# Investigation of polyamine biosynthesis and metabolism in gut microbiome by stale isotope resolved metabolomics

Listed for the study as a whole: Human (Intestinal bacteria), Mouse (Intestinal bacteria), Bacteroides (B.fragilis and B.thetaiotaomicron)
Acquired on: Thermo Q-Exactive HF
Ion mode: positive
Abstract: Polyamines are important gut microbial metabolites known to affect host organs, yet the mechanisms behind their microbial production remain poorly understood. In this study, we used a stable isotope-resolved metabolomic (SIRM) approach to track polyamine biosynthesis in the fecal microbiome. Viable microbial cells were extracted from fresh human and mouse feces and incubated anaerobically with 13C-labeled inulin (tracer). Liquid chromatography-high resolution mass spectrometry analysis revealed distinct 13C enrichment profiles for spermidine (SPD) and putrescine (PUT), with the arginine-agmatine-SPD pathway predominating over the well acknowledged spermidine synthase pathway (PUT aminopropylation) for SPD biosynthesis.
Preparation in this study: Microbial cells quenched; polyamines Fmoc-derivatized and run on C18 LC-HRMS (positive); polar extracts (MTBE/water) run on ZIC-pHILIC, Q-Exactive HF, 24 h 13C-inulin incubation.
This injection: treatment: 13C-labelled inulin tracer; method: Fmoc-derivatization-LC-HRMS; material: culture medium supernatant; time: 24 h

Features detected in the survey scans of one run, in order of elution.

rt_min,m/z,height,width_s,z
0.57,141.9585,2.0e6,2,-
0.57,112.9669,1.4e6,1,-
0.57,184.9854,1.1e6,1,-
0.57,138.9799,8.3e5,1,-
0.57,118.9673,7.9e5,1,-
0.57,133.9745,7.9e5,1,-
0.57,154.9667,7.3e5,1,-
0.57,200.9721,6.6e5,1,-
0.57,182.9616,6.6e5,1,-
0.57,125.9642,6.4e5,1,-
0.57,159.9689,5.9e5,2,-
0.57,135.1167,2.0e6,8,1
0.57,101.0964,1.9e6,1,-
0.57,130.0079,1.8e6,5,-
0.57,136.0214,1.4e6,1,-
0.57,106.9922,1.3e6,4,-
0.57,83.0860,1.0e6,7,-
0.57,298.0812,8.2e5,8,-
0.57,271.2627,6.0e5,8,-
0.57,121.0648,5.8e5,1,-
0.57,93.0703,5.2e5,8,-
0.57,176.9717,4.7e5,6,-
0.58,301.0579,7.7e5,7,-
0.58,176.0132,5.6e5,5,-
0.58,148.9768,5.3e5,6,-
0.59,79.0548,2.9e6,3,-
0.59,129.1274,1.1e6,2,-
0.59,224.0627,9.2e5,8,-
0.59,75.0267,5.0e5,3,-
0.59,116.0527,2.8e6,7,-
0.59,91.0394,2.2e6,7,1
0.59,205.0857,1.4e6,8,-
0.59,87.0809,1.0e6,3,1
0.59,120.0237,7.6e5,6,-
0.60,130.9663,1.2e6,7,-
0.60,143.1429,1.0e6,2,-
0.60,127.1118,1.0e6,3,-
0.60,103.0756,5.0e5,8,-
0.60,101.0964,2.0e6,2,1
0.60,214.0893,1.2e6,8,1
0.60,97.1015,9.4e5,8,-
0.60,121.0648,8.1e5,2,-
0.60,111.1170,7.4e5,3,-
0.60,225.0425,6.7e5,8,-
0.61,114.0915,2.6e6,8,1
0.61,121.1012,1.1e6,2,1
0.61,371.1007,2.8e6,8,-
0.62,79.0548,3.1e6,4,-
0.62,279.1587,3.0e6,8,1
0.62,115.1119,1.8e6,8,-
0.62,129.1274,1.3e6,6,1
0.62,117.0911,5.1e5,8,-
0.63,81.0704,3.1e6,8,-
0.63,139.1116,2.0e6,8,1
0.63,80.0500,1.5e6,5,-
0.63,85.0653,1.3e6,8,-
0.63,143.1429,1.1e6,5,1
0.63,127.1118,1.1e6,5,1
0.63,97.0651,8.9e5,8,-
0.63,130.1226,7.7e5,2,-
0.63,225.0601,6.9e5,8,-
0.63,355.0693,5.8e5,8,1
0.63,97.0288,5.5e5,7,-
0.63,121.0648,1.1e6,2,1
0.63,137.1323,1.1e6,7,-
0.63,300.0602,1.0e6,7,-
0.63,391.2836,9.3e5,8,-
0.63,149.9773,6.6e5,5,-
0.64,121.1012,1.2e6,3,-
0.64,372.1005,8.2e5,8,-
0.64,135.0803,5.4e5,7,-
0.64,136.0214,1.9e6,5,1
0.64,95.0859,9.3e5,8,1
0.64,109.1014,8.2e5,8,-
0.64,102.0916,7.7e5,8,-
0.64,159.0650,7.2e5,8,-
0.64,123.0441,7.0e5,7,-
0.64,123.1169,6.8e5,8,1
0.64,145.1221,6.7e5,8,-
0.64,115.0755,5.7e5,5,1
0.64,111.0806,5.7e5,7,-
0.64,125.0961,5.6e5,8,-
0.65,87.0445,1.1e6,8,-
0.65,130.1226,9.3e5,3,1
0.65,113.0963,7.9e5,8,-
0.65,143.1065,6.3e5,7,-
0.65,88.0761,6.2e5,8,-
0.65,137.0595,6.0e5,6,1
0.65,149.0960,5.6e5,6,1
0.65,373.0968,5.3e5,8,-
0.65,102.1280,7.0e5,10,-
0.65,118.0863,5.1e5,7,-
0.66,80.0500,1.6e6,2,-
0.66,100.0115,9.0e5,4,-
0.66,116.9620,5.8e5,4,-
0.66,115.9642,5.5e5,3,-
0.68,84.9602,1.1e6,4,-
0.68,125.9863,1.0e6,4,-
0.69,220.9342,1.3e6,4,-
0.69,356.9088,1.0e6,3,-
0.69,424.8960,1.0e6,4,-
0.69,288.9215,3.1e6,3,1
0.70,560.8710,6.3e5,4,-
0.71,185.1146,1.2e6,16,1
0.71,157.0834,7.5e5,7,-
0.71,492.8836,7.4e5,4,-
0.71,628.8579,5.2e5,4,-
0.71,540.8886,4.9e5,8,-
0.71,237.1455,6.9e5,13,-
0.72,113.0574,1.5e6,12,-
0.72,175.1091,8.4e5,7,1
0.72,608.8758,5.1e5,7,-
0.72,394.0824,1.6e6,12,-
0.72,236.0710,1.0e6,12,-
0.72,395.0789,9.7e5,12,1
0.72,284.2273,5.0e5,5,-
0.73,297.2395,2.7e6,13,-
0.73,215.1249,7.4e5,14,-
0.73,161.0934,6.0e5,12,-
0.73,169.0833,5.5e5,7,-
0.73,96.0423,4.8e5,7,-
0.73,141.0884,2.2e6,13,1
0.73,193.1197,6.3e5,13,-
0.75,91.9868,6.9e5,3,-
0.75,273.1667,6.0e5,13,-
0.75,90.9738,5.5e5,8,-
0.75,298.2428,4.9e5,13,-
0.75,952.1486,5.4e5,3,-
0.75,227.0403,5.1e5,10,-
0.76,226.9361,9.6e5,9,-
0.76,156.0709,5.7e5,12,-
0.76,139.0728,5.4e5,12,-
0.77,91.9804,1.0e6,9,-
0.77,341.2656,5.2e5,13,-
0.78,85.6493,1.3e6,6,-
0.78,322.0428,5.2e5,2,-
0.78,432.9173,2.5e6,8,-
0.78,839.3383,2.1e6,8,-
0.78,737.8580,1.2e6,6,-
0.78,600.8811,1.0e6,9,-
0.78,908.8279,9.7e5,8,-
0.79,997.4734,7.2e5,3,-
0.79,444.9287,6.0e5,2,-
0.79,430.8891,5.2e5,4,-
0.79,240.9664,8.9e5,9,-
0.79,378.8994,5.2e5,5,-
0.79,144.0630,5.0e5,10,-
0.80,165.0883,6.1e5,12,-
0.80,704.8662,1.8e6,9,1
0.80,500.9047,1.7e6,9,-
0.80,669.3705,1.3e6,8,2
0.80,873.8329,8.9e5,8,-
0.81,805.3448,2.1e6,8,-
0.81,737.3575,1.9e6,8,-
0.81,242.9250,1.5e6,8,-
0.81,91.9872,9.2e5,2,-
0.81,100.7575,7.2e5,9,-
0.81,976.8154,7.0e5,8,-
0.81,446.8872,5.1e5,6,-
0.82,771.3508,2.1e6,9,-
0.82,703.3636,1.8e6,9,-
0.82,873.3315,1.7e6,9,-
0.82,975.3126,1.5e6,8,2
0.82,239.1976,6.2e5,12,-
0.82,91.9864,5.3e5,4,-
0.82,104.0708,2.1e6,1,-
0.82,907.3256,1.5e6,8,1
0.82,364.9298,1.5e6,8,-
0.82,78.0939,4.9e5,9,-
0.83,907.8271,3.1e6,9,-
0.83,78.0952,1.7e6,9,-
0.83,636.8795,1.6e6,8,-
0.83,772.8539,1.5e6,9,-
0.83,93.2033,1.2e6,7,-
0.83,635.3768,6.8e5,8,-
0.83,941.3189,1.7e6,9,-
0.84,241.0678,1.8e6,13,-
0.84,167.0925,1.7e6,2,-
0.84,136.0731,1.0e6,12,-
0.84,283.2239,2.2e6,13,-
0.84,321.0431,1.7e6,12,-
0.84,413.2655,1.3e6,13,-
0.84,226.8573,5.2e5,9,-
0.84,420.8845,4.8e5,8,-
0.84,90.9801,4.8e5,4,-
0.85,193.1309,2.3e6,13,-
0.85,302.1439,1.8e6,13,-
0.85,93.2034,8.9e5,2,-
0.86,150.0582,2.1e6,4,-
0.86,172.0940,2.0e6,5,1
0.86,365.1048,1.4e6,7,-
0.86,138.1015,1.4e6,4,-
0.86,167.1040,1.3e6,13,1
0.86,113.0710,5.4e5,5,-
0.86,150.1123,8.8e5,5,-
0.87,257.1003,1.5e6,6,1
0.87,167.0925,2.7e6,3,1
0.88,132.1130,7.8e5,4,-
0.88,137.1297,7.1e5,4,-
0.88,114.0646,5.0e5,4,-
